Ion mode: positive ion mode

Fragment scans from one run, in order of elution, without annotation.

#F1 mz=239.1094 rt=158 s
```text
84.0437   617
92.0495   48
93.0343   48
108.0431   103
110.0594   999
111.0408   105
111.0463   79
130.0515   174
136.9564   42
148.0639   47
162.9691   48
175.0832   42
175.0872   61
176.0856   65
179.0730   45
193.1051   50
194.0823   56
196.0963   52
221.0848   42
222.0746   579
223.0810   47
```

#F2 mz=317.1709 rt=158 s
```text
93.0508   103
115.0564   150
117.0700   182
130.0645   84
134.0613   87
144.0807   357
144.0984   231
171.0928   664
172.0986   999
173.0940   152
173.1040   210
173.1131   270
176.0003   87
184.0907   87
186.1025   87
188.1180   242
188.1256   163
233.1482   95
253.0473   87
256.1176   144
298.0956   90
299.1484   90
```

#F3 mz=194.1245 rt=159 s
```text
93.0745   145
107.0481   539
107.0561   155
110.0722   170
114.9841   140
124.9996   140
133.0776   135
133.1236   40
135.0344   140
135.0445   999
135.1038   45
138.0676   440
139.1044   70
164.9862   140
176.0676   355
176.0815   130
```

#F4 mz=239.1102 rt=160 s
```text
84.0445   614
85.0465   43
92.0497   41
93.0330   49
108.0445   92
109.0535   44
110.0604   999
110.0842   42
111.0434   62
111.0639   103
130.0503   296
175.0855   104
176.0708   70
193.0969   60
221.0896   44
222.0765   505
223.0789   123
```

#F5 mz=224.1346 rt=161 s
```text
79.0531   96
91.0535   312
91.0665   51
91.0738   46
93.0676   393
93.0907   55
94.0731   60
96.0501   48
103.0567   57
108.0446   84
121.0638   51
121.0806   60
132.0466   53
149.0237   86
158.9779   48
165.0526   999
166.0517   46
174.1328   50
176.0835   67
178.0574   50
178.1166   46
222.0714   105
```

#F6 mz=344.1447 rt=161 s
```text
107.0487   116
119.0475   96
120.0519   55
123.0413   129
136.0710   47
146.0624   48
148.0755   88
162.0748   52
165.0537   105
182.0834   110
194.0794   46
280.1178   156
298.1367   70
308.1124   358
326.1007   61
326.1214   999
326.1509   104
327.0887   40
327.1275   86
328.1254   50
```

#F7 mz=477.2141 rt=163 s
```text
84.0440   108
110.0607   376
130.0514   104
130.0645   50
222.0769   173
239.1004   999
239.1416   40
240.1128   108
```

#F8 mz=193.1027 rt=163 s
```text
84.0436   133
84.1194   52
85.0500   138
92.0509   143
103.0396   162
107.0486   228
107.0608   128
110.0593   205
110.0754   128
117.9562   109
123.9850   138
135.0444   999
136.0466   228
146.0979   171
148.9557   86
156.0710   138
166.9603   138
```

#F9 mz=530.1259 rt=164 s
```text
84.0407   434
157.9950   434
195.9613   434
197.1073   513
210.9550   723
220.0348   683
227.9972   447
252.0134   605
263.0107   460
278.0279   434
284.0225   473
349.0716   749
350.1156   473
401.0681   605
426.4953   539
440.1080   946
440.1306   999
441.1148   552
443.0625   565
461.0945   605
486.1084   605
486.1256   894
```

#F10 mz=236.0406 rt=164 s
```text
81.0327   48
84.0439   212
108.0434   124
108.0563   50
108.9588   62
109.0595   51
110.0602   999
120.0486   53
125.0023   113
130.0496   136
149.0584   47
153.9567   79
153.9763   54
154.9593   77
162.9769   45
176.0673   48
176.9803   183
176.9897   95
179.0679   50
193.0292   172
222.0759   376
234.1004   47
```

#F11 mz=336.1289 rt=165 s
```text
102.8828   154
115.0514   187
116.0503   754
122.0511   149
130.0504   283
144.0484   360
145.0783   163
146.0583   355
160.1265   154
161.0704   999
162.0544   643
177.9206   173
183.0883   250
190.0512   687
191.0563   840
193.9841   149
213.0995   159
228.0873   154
234.0044   154
236.9148   159
237.9952   154
290.0706   168
```

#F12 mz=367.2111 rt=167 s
```text
84.0815   731
101.0956   609
121.0975   780
127.0342   658
154.0960   828
167.1225   609
187.1272   658
201.0556   682
202.0683   609
215.1088   852
234.0232   682
240.9801   706
246.0683   804
247.0538   731
265.1027   609
267.0804   609
267.8665   658
269.8771   585
272.8983   609
288.0250   658
293.1212   755
367.2134   999
```

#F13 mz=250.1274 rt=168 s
```text
94.0649   999
94.0740   264
118.9809   256
122.0562   297
129.9563   256
151.0047   297
161.0848   272
166.9919   231
167.9309   281
174.1126   239
185.9209   330
191.0763   272
193.0875   231
205.1131   231
206.9941   256
208.1100   256
213.0616   239
230.0590   239
233.0967   429
233.2510   264
239.9380   248
248.1908   264
```

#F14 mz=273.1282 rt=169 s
```text
85.9275   216
96.9509   296
97.0398   256
98.0559   248
116.0668   216
116.0849   296
136.0431   256
138.0700   280
145.1226   208
152.0260   208
157.1208   240
168.0680   408
170.0803   480
174.9822   216
176.9819   999
180.0813   384
182.1187   240
188.9246   328
214.0786   424
215.9020   256
219.8790   224
262.0656   248
```

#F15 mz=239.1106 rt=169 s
```text
80.0538   86
84.0443   310
85.0471   48
91.0475   53
103.0536   50
108.0451   57
110.0596   999
111.0266   55
111.0462   110
111.0620   98
116.9657   52
120.0905   67
121.0688   53
122.0934   57
130.0499   220
135.9449   70
136.9606   46
176.0612   58
177.9716   48
183.1096   50
205.0101   55
222.0758   382
```

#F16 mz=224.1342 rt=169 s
```text
84.0450   117
91.0534   695
93.0523   137
93.0685   999
93.0863   129
94.0740   117
103.0567   121
105.0775   133
112.1067   117
117.0369   137
121.0649   387
134.9010   121
143.0322   350
154.9599   142
162.0480   129
165.0549   995
165.0695   225
181.0673   175
191.1059   146
208.0659   150
209.1094   133
222.1127   191
```

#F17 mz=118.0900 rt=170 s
```text
75.3006   15
105.0373   127
106.2719   18
109.4323   54
116.5604   84
118.0868   999
```

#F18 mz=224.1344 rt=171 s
```text
79.0537   116
89.0401   99
91.0530   585
92.0582   96
93.0699   886
95.0461   110
102.0475   127
107.0466   116
117.9694   92
120.0528   175
121.0604   164
121.0688   226
145.0064   99
149.0261   147
153.0716   123
161.1120   103
165.0537   999
166.0611   335
171.0258   96
194.1227   99
202.9593   113
222.1297   113
```

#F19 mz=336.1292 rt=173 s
```text
84.0674   176
117.0551   166
118.0651   397
129.0661   176
130.0497   269
135.0450   162
144.0494   289
145.0526   622
146.0601   318
161.0697   548
162.0540   637
163.0316   176
163.0622   191
168.0281   171
189.0882   166
190.0506   999
190.0661   264
191.0675   641
207.0752   338
227.0881   206
228.1131   225
295.9255   186
```

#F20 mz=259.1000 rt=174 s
```text
83.0585   64
84.0446   999
86.0914   117
86.1064   70
102.0531   136
102.9464   59
130.0515   423
132.9929   91
134.0205   79
147.0793   140
148.0591   242
155.0438   66
158.9760   117
159.9851   98
174.9850   85
176.9845   283
177.9532   66
194.9926   174
201.0990   62
226.1149   70
229.1034   68
242.0887   62
```

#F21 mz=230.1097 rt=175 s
```text
86.0605   583
97.0293   302
98.0600   309
105.0414   181
119.9479   235
144.0899   208
152.0732   201
157.1342   228
159.0397   194
166.0871   228
170.0922   181
171.0798   268
173.0819   194
182.0856   416
186.0733   208
194.0827   999
194.1248   201
195.0885   329
205.0342   215
212.0862   228
213.0951   201
213.9249   228
```

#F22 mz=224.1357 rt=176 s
```text
80.0491   77
84.9667   74
91.0551   608
93.0677   586
94.0695   99
102.0475   90
118.0443   77
118.9675   79
119.0438   255
121.0657   318
133.0511   99
134.9703   137
151.0743   77
151.1101   82
152.0543   82
165.0554   999
165.0694   131
170.0742   79
176.0673   79
180.0977   85
209.0098   82
222.1160   82
```

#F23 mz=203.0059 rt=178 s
```text
86.9665   209
102.9728   226
108.9588   191
113.9621   174
114.0569   226
125.0800   200
131.9754   426
133.9798   235
136.9539   999
137.0376   200
141.0702   304
146.9521   348
146.9948   243
148.9631   295
154.0466   269
154.9639   487
158.9779   226
164.0476   165
176.0145   235
176.9825   287
179.0208   252
190.9789   269
```

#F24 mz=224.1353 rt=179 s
```text
79.0551   120
90.9046   223
91.0552   999
93.0681   814
95.0505   120
95.0655   124
102.0444   107
105.0430   159
118.0393   124
119.0467   227
121.0648   785
122.0325   150
122.0692   244
133.0070   133
134.9739   111
135.0415   270
136.9516   133
149.0921   129
165.0536   995
166.0583   540
178.1187   133
183.1448   111
```

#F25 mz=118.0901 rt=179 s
```text
77.0616   38
90.9687   77
91.0519   77
105.0367   115
118.0865   999
```

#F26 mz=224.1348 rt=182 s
```text
84.9582   84
91.0533   821
91.0625   277
93.0695   800
94.0725   99
106.8566   152
119.0459   596
121.0526   152
121.0659   251
122.0663   199
135.0432   131
136.9516   167
149.0248   167
154.9657   131
165.0544   999
165.0884   178
167.0592   110
177.0294   105
181.0130   99
184.1301   141
209.2002   99
222.1046   84
```

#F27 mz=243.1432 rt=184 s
```text
94.0666   244
116.9657   143
131.9727   131
133.9727   143
140.0738   166
141.9625   125
147.0542   166
150.9784   149
155.1181   172
156.9980   149
159.9715   178
176.9871   297
177.9593   161
177.9838   161
179.0269   149
181.0481   113
181.0996   119
197.0267   291
205.0057   137
206.9413   125
209.1138   178
241.1510   999
```

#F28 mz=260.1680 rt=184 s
```text
84.0448   209
96.0439   104
102.0553   44
114.0915   999
114.1131   91
131.1181   610
132.1253   58
136.9510   75
138.0906   277
155.1198   326
176.9843   119
197.1279   700
198.1288   98
198.1323   97
242.1504   136
243.1348   312
260.1658   88
```

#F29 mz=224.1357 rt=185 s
```text
77.0374   116
79.0517   195
91.0544   999
93.0346   120
93.0701   513
93.0777   161
107.0481   116
116.0866   116
119.0482   292
119.0593   97
120.0569   101
121.0644   636
132.9646   105
137.0143   109
149.0248   240
165.0554   584
165.0865   142
169.0237   135
175.1179   94
184.9640   105
186.9660   116
210.1200   105
```

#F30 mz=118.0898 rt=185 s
```text
86.9351   222
88.9304   629
99.0315   999
```

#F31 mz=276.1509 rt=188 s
```text
100.9710   84
118.9795   87
127.0393   45
130.9754   83
133.0264   46
136.9489   83
148.9880   107
152.9655   51
153.9573   122
163.9724   88
165.0235   51
174.9887   76
176.9839   999
194.9944   203
199.9996   118
203.0023   212
204.0077   80
205.0151   129
230.1356   125
236.0355   167
248.0534   48
250.0513   56
```

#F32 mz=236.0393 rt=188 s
```text
82.0612   105
84.0267   108
97.0051   108
106.9975   112
118.0662   213
124.9998   556
135.0664   123
139.0177   119
140.9757   112
141.0048   115
146.0610   963
153.9544   112
162.9671   126
165.0353   105
173.0578   112
176.9845   999
177.9838   105
178.9839   133
179.0003   130
192.1018   115
194.9910   234
214.9965   108
```

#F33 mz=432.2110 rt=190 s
```text
84.0439   44
104.0486   65
121.0761   517
137.0697   51
187.0858   76
232.1082   336
233.0939   43
233.1119   48
250.1192   999
250.1542   51
251.1221   152
266.1152   100
```

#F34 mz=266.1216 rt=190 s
```text
84.0441   593
92.0492   447
120.0441   252
121.0521   243
129.0667   48
130.0483   234
130.0652   52
131.0583   83
137.0707   999
138.0711   92
147.0902   85
157.0771   49
175.0849   562
175.1064   57
176.0916   57
203.0809   320
221.0987   58
248.0991   113
248.1273   49
249.0826   55
```

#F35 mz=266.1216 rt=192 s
```text
84.0444   722
92.0487   487
109.0768   110
120.0448   419
121.0513   239
130.0503   435
130.0643   109
131.0579   78
131.0607   76
132.0657   63
137.0708   999
137.0916   56
138.0739   103
147.0924   141
148.0930   74
175.0858   783
176.0906   145
203.0803   446
248.1046   148
249.0856   118
249.1054   54
249.1120   58
```

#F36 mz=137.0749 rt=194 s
```text
92.0509   526
92.0597   164
92.0788   164
108.0705   999
120.0418   123
121.0495   169
121.0604   140
```

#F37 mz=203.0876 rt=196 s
```text
84.9582   595
92.0428   366
108.9572   297
113.9621   198
115.9794   198
130.0645   221
130.0802   214
131.0652   915
134.0595   229
136.9517   442
145.0949   221
147.0556   999
147.0895   168
148.9799   160
149.9850   168
157.0749   816
164.9685   183
175.0833   785
175.0922   412
184.1052   221
187.0574   480
201.1228   214
```

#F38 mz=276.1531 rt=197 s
```text
100.9677   94
102.9488   84
132.9919   91
133.0203   84
135.9457   145
136.9516   86
136.9613   91
148.9984   97
161.0685   82
171.0364   196
176.9852   999
176.9979   175
179.0035   204
194.9943   168
197.0040   91
203.0013   367
212.1310   137
230.1378   321
236.0316   148
238.0620   94
258.1325   286
276.1533   86
```

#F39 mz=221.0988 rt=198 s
```text
103.0651   368
121.0840   255
130.0647   721
131.0670   443
132.0458   406
136.0109   240
136.9507   481
144.9566   233
145.0792   563
149.9925   255
153.9544   631
153.9650   503
154.9676   406
158.0605   428
159.0611   406
162.9671   248
167.9696   346
174.0843   300
175.0889   999
176.9825   233
191.0784   240
204.0665   248
```

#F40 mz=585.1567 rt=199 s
```text
121.0490   217
130.0452   205
143.9733   205
169.9822   233
184.0059   205
187.9909   229
196.0014   186
197.9786   221
208.0580   174
212.0004   261
214.0145   213
256.0284   182
256.0394   450
265.0270   383
266.1180   182
338.0446   288
402.0822   190
420.1033   217
449.0789   190
461.7361   205
567.1450   257
585.1511   999
```

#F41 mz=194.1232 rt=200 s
```text
107.0481   612
107.0592   170
108.0515   197
110.0706   197
115.0022   197
117.9428   122
122.0342   143
125.0031   598
135.0425   999
135.0532   272
135.0681   190
135.0788   190
137.0824   54
138.0826   197
149.1107   184
163.0375   224
177.0701   68
177.0803   150
180.9739   177
191.1778   48
```

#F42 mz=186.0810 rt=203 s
```text
92.8988   216
94.0636   224
97.0082   192
112.0737   999
113.0748   464
116.9508   200
116.9706   224
117.9329   224
117.9960   184
123.0441   232
125.9581   240
127.0514   208
132.9664   176
133.9709   168
135.0468   208
138.0682   144
140.0720   616
140.0796   440
147.0394   208
148.9575   216
149.1107   152
161.9661   168
```

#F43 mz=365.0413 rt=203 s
```text
84.9596   261
93.0552   261
120.0452   297
130.0506   288
137.0735   288
173.0235   297
173.9847   999
175.9982   333
185.9918   252
191.0043   297
215.9357   252
220.1105   288
226.8706   261
230.9375   279
231.1050   270
247.8774   261
266.0281   252
292.9220   252
293.0399   288
316.8755   261
337.0522   288
338.0388   342
```

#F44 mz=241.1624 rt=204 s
```text
84.0548   786
97.0383   510
105.0367   595
130.0523   701
136.9509   999
142.9784   552
144.0990   574
159.9715   552
159.9812   595
160.9566   701
177.0191   638
179.0228   701
184.9640   616
190.9620   531
195.1115   595
196.0920   680
198.0476   722
204.9597   595
206.9412   638
211.2443   552
216.9672   680
239.1064   531
```

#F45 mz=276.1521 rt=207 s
```text
100.9702   86
114.9839   133
118.9432   75
132.9947   91
135.9431   80
136.9493   95
148.9888   163
149.0270   206
153.9569   218
158.9735   219
161.0649   205
176.9844   999
178.9980   136
194.9952   392
197.0078   91
199.9961   185
200.9990   95
203.0151   118
204.0074   75
219.0557   96
230.1394   329
236.0312   106
```

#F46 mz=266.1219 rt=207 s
```text
84.0420   423
92.0494   284
93.0538   72
94.0629   90
109.0746   75
120.0431   351
120.0544   165
121.0507   195
130.0496   265
130.0620   95
131.0570   95
137.0708   999
145.0857   74
146.0757   105
147.0939   262
169.0496   67
175.0856   532
184.9661   65
203.0771   75
203.0884   82
204.0851   91
249.0791   97
```

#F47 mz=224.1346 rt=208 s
```text
74.9556   84
81.0327   74
91.0439   69
91.0537   71
91.0636   64
93.0695   945
94.0710   102
103.0559   135
105.0423   161
119.0529   306
120.9779   82
121.0654   527
122.0765   105
134.0311   64
138.0646   69
163.0414   69
165.0553   999
165.0845   74
166.0626   168
169.0377   64
178.1187   76
189.0229   48
```

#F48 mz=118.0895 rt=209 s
```text
88.8885   23
109.9485   23
118.0873   999
```

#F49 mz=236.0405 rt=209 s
```text
91.0548   138
116.9988   113
117.9586   409
125.0025   716
125.0201   138
135.9693   271
136.9582   154
143.0315   138
146.9929   113
153.9559   214
158.9775   174
159.9870   129
161.9817   125
172.9852   129
175.0146   235
176.9833   999
191.1059   125
193.0283   437
193.0492   133
194.9917   214
214.8932   138
233.0289   121
```

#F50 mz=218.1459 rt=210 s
```text
84.0435   123
85.0189   123
85.0282   541
107.0038   115
116.9632   147
130.9774   119
132.9959   147
133.0370   131
134.9685   223
135.9467   131
136.9509   175
136.9910   135
146.9614   119
148.0118   115
148.9875   593
154.9618   147
155.0114   155
159.0708   207
162.1103   119
176.9853   999
199.9977   159
206.0262   119
```

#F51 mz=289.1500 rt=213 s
```text
92.0582   486
113.0683   514
130.0505   417
133.0785   819
159.0898   444
164.0750   430
170.0862   402
172.0905   375
175.0835   916
181.0954   375
192.0063   458
194.1013   389
217.0995   749
224.1190   444
227.1139   763
238.1321   389
246.9792   458
247.2367   389
253.1182   694
265.0004   444
271.1268   999
281.9314   402
```

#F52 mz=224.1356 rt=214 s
```text
77.0387   130
79.0619   120
91.0542   661
92.0582   120
93.0704   851
95.0490   176
97.0082   143
115.0547   125
118.9808   130
119.0470   462
121.0673   472
140.0194   130
149.0322   106
151.9958   102
163.0394   88
164.0437   83
165.0560   999
166.0592   278
206.8862   106
209.0341   102
213.0704   111
222.1022   180
```

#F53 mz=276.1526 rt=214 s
```text
118.9766   152
132.9935   186
136.9509   128
148.9904   351
153.9574   314
160.9908   126
176.9834   999
176.9954   237
177.0049   249
177.9873   244
178.9962   271
190.9952   133
194.9959   319
195.0549   109
200.0062   213
202.9931   140
203.0037   404
204.0044   109
219.0208   225
219.0546   104
230.1427   133
236.0345   99
```

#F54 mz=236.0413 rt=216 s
```text
117.9661   124
125.0012   464
131.0020   128
132.9752   106
132.9984   205
135.0895   103
135.9699   188
136.9562   142
137.0107   110
137.0932   117
148.0136   103
149.9850   106
153.9573   181
171.9660   103
175.1503   120
176.9848   999
179.0013   202
192.9450   124
194.9960   312
195.0302   120
199.9955   110
219.0285   124
```

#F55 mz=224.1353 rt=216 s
```text
77.0414   61
91.0530   271
92.0580   134
92.0627   134
93.0677   508
93.0763   242
102.0491   88
105.0335   76
107.0465   64
116.9739   64
119.0643   76
121.0653   567
132.0782   76
149.0229   64
163.0433   68
165.0544   999
165.0746   85
178.0369   76
178.1248   68
181.9926   66
202.9636   68
218.9560   66
```

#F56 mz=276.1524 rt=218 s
```text
108.9564   84
118.9436   54
132.9937   89
136.9538   116
148.9885   123
149.0243   138
151.9647   78
154.9647   95
158.9753   192
163.9808   89
174.9875   158
176.9840   999
177.0095   131
179.0002   98
194.9936   307
196.0063   52
203.0010   234
219.0217   75
220.0310   78
230.1398   67
236.0288   65
238.0459   82
```

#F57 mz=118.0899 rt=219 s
```text
110.9863   999
```

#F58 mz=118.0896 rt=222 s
```text
103.0629   999
105.9565   322
106.9357   967
```

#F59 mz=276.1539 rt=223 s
```text
132.9959   75
135.9443   136
136.9524   90
147.9810   72
148.9910   185
149.0206   118
150.9677   56
153.9523   107
163.9751   75
176.9843   999
177.0031   187
178.9959   159
195.0014   161
196.0041   103
201.0075   60
201.0493   60
202.9974   241
219.0539   151
221.0100   71
221.0224   57
236.0327   182
258.1326   61
```

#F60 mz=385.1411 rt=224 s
```text
88.0215   602
89.0199   191
89.0401   123
131.9762   109
134.0303   561
136.0605   999
136.0753   340
137.0663   105
138.0430   120
168.1154   116
216.8748   105
232.0627   322
246.9383   105
250.0766   210
254.9747   109
259.0953   109
324.8880   105
325.0067   112
330.1517   105
346.8863   109
383.1201   120
383.1410   109
```
